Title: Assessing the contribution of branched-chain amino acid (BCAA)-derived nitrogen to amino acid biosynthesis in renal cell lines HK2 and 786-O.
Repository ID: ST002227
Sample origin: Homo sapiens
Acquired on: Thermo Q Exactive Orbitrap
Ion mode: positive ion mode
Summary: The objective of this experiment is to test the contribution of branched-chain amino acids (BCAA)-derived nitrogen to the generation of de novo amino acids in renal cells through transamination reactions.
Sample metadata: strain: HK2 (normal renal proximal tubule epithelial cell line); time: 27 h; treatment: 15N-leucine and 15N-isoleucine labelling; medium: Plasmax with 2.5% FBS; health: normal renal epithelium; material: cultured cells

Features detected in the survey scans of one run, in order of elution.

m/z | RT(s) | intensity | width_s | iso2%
690.540 | 88 | 4.0e5 | 9 | -
466.336 | 88 | 3.6e5 | 7 | -
205.085 | 88 | 3.5e5 | 14 | -
171.137 | 88 | 3.4e5 | 12 | -
726.499 | 88 | 3.3e5 | 13 | -
490.387 | 88 | 3.2e5 | 18 | -
660.414 | 88 | 3.1e5 | 10 | -
683.433 | 88 | 3.1e5 | 8 | -
407.226 | 88 | 3.0e5 | 16 | -
452.393 | 88 | 2.9e5 | 40 | -
614.481 | 88 | 2.8e5 | 10 | -
510.398 | 88 | 2.7e5 | 8 | -
702.499 | 88 | 2.7e5 | 8 | -
81.169 | 88 | 2.6e5 | 7 | -
425.376 | 88 | 2.6e5 | 9 | -
512.414 | 88 | 2.6e5 | 25 | -
727.460 | 88 | 2.5e5 | 5 | -
740.553 | 88 | 2.3e5 | 7 | -
464.372 | 88 | 1.9e5 | 8 | -
501.342 | 88 | 1.8e5 | 9 | -
227.200 | 90 | 1.1e6 | 12 | -
184.073 | 90 | 6.7e5 | 14 | -
333.262 | 90 | 5.3e5 | 8 | -
466.372 | 90 | 4.7e5 | 8 | -
565.372 | 90 | 4.6e5 | 9 | -
424.253 | 90 | 4.5e5 | 14 | -
692.554 | 90 | 4.3e5 | 9 | -
408.367 | 90 | 4.0e5 | 14 | -
689.453 | 90 | 3.6e5 | 12 | -
289.236 | 90 | 3.5e5 | 12 | -
468.388 | 90 | 3.5e5 | 19 | -
255.231 | 90 | 3.3e5 | 13 | -
543.359 | 90 | 3.1e5 | 5 | -
124.999 | 90 | 2.9e5 | 10 | -
336.201 | 90 | 2.4e5 | 5 | -
306.263 | 90 | 2.2e5 | 9 | -
183.137 | 90 | 2.0e5 | 19 | -
426.305 | 90 | 1.9e5 | 5 | -
343.168 | 91 | 8.7e5 | 19 | -
689.555 | 91 | 6.2e5 | 10 | -
508.302 | 91 | 6.0e5 | 10 | -
326.304 | 91 | 5.6e5 | 12 | -
255.158 | 91 | 5.4e5 | 8 | -
518.257 | 91 | 4.8e5 | 10 | -
678.467 | 91 | 4.6e5 | 12 | -
413.251 | 91 | 4.5e5 | 9 | -
341.152 | 91 | 4.4e5 | 16 | -
327.173 | 91 | 4.3e5 | 21 | -
277.179 | 91 | 4.1e5 | 10 | -
335.163 | 91 | 3.5e5 | 10 | -
350.325 | 91 | 3.4e5 | 25 | -
380.190 | 91 | 3.4e5 | 5 | -
648.419 | 91 | 3.1e5 | 6 | -
322.258 | 91 | 2.6e5 | 6 | -
729.587 | 91 | 2.4e5 | 8 | -
338.252 | 91 | 2.4e5 | 5 | -
496.419 | 91 | 2.2e5 | 12 | -
78.174 | 91 | 1.9e5 | 5 | -
78.173 | 91 | 1.8e5 | 6 | -
237.126 | 91 | 1.7e5 | 8 | -
262.143 | 91 | 1.6e5 | 14 | -
676.451 | 92 | 9.4e5 | 10 | -
429.248 | 92 | 8.0e5 | 8 | -
530.285 | 92 | 7.9e5 | 9 | -
430.278 | 92 | 7.3e5 | 9 | -
694.419 | 92 | 6.9e5 | 10 | -
323.184 | 92 | 6.6e5 | 12 | -
716.433 | 92 | 6.5e5 | 10 | -
376.189 | 92 | 6.3e5 | 12 | -
554.286 | 92 | 5.8e5 | 12 | -
272.184 | 92 | 4.9e5 | 9 | -
613.357 | 92 | 4.1e5 | 10 | -
440.280 | 92 | 3.9e5 | 9 | -
556.301 | 92 | 3.6e5 | 12 | -
209.095 | 92 | 3.5e5 | 15 | -
177.054 | 92 | 3.4e5 | 31 | -
554.326 | 92 | 3.3e5 | 9 | -
380.336 | 92 | 3.0e5 | 28 | -
444.259 | 92 | 2.9e5 | 9 | -
336.310 | 92 | 2.6e5 | 17 | -
588.321 | 92 | 2.4e5 | 7 | -
431.351 | 92 | 2.4e5 | 14 | -
528.269 | 92 | 2.3e5 | 8 | -
296.257 | 92 | 2.2e5 | 8 | -
98.984 | 94 | 1.0e6 | 26 | -
672.406 | 94 | 1.0e6 | 10 | -
550.348 | 94 | 9.4e5 | 10 | -
395.241 | 94 | 7.0e5 | 10 | -
431.093 | 94 | 6.9e5 | 10 | -
259.168 | 94 | 6.6e5 | 10 | -
421.258 | 94 | 6.2e5 | 9 | -
159.065 | 94 | 6.1e5 | 8 | -
399.245 | 94 | 5.8e5 | 9 | -
446.273 | 94 | 5.8e5 | 9 | -
236.112 | 94 | 5.6e5 | 12 | -
377.232 | 94 | 5.2e5 | 9 | -
417.334 | 94 | 5.1e5 | 19 | -
443.271 | 94 | 5.0e5 | 9 | -
435.234 | 94 | 5.0e5 | 14 | -
738.444 | 94 | 4.6e5 | 12 | -
